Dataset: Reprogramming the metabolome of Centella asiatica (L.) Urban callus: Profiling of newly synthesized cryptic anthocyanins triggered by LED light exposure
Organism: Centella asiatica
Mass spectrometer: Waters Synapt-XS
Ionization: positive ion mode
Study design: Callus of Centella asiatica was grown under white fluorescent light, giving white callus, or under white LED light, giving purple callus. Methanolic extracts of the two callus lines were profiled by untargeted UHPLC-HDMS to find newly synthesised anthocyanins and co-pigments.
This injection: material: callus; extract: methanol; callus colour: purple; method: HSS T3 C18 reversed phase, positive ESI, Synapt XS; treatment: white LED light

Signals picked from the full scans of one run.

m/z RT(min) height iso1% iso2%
446.206 8.55 1.5e3 - -
470.201 8.58 1.7e3 22 12
231.070 8.61 1.1e3 - -
345.145 8.61 2.9e3 - -
340.190 8.61 2.8e3 18 5
388.289 8.62 5.8e2 - -
209.146 8.62 9.7e2 - -
454.269 8.63 1.3e3 24 9
459.224 8.63 2.8e3 - -
243.135 8.65 1.0e3 - -
261.146 8.65 8.6e2 - -
369.150 8.66 3.9e3 19 -
177.070 8.66 1.1e3 - -
250.129 8.66 8.6e2 - -
391.133 8.67 6.7e2 - -
470.201 8.69 2.6e3 23 9
251.092 8.71 6.8e2 - -
413.175 8.72 2.8e3 19 10
279.116 8.72 1.4e3 - -
252.109 8.79 7.0e2 - -
459.223 8.79 1.2e3 25 6
413.174 8.82 2.1e4 18 6
251.093 8.82 6.0e2 - -
211.163 8.86 2.0e3 12 -
357.145 8.87 9.4e2 - -
352.191 8.87 1.1e3 16 -
195.119 8.87 2.0e3 12 -
483.190 8.88 4.2e3 18 5
478.235 8.88 2.2e3 - -
448.221 8.90 1.4e3 23 -
453.177 8.91 1.3e3 - -
387.141 8.91 7.8e2 32 -
432.318 8.94 6.1e2 32 -
163.090 8.96 1.7e3 14 -
446.205 8.96 1.7e3 31 9
451.161 8.96 1.6e3 20 -
276.151 9.01 6.5e3 13 6
424.162 9.01 1.4e3 26 10
446.145 9.01 1.3e3 - -
431.191 9.04 1.1e3 30 -
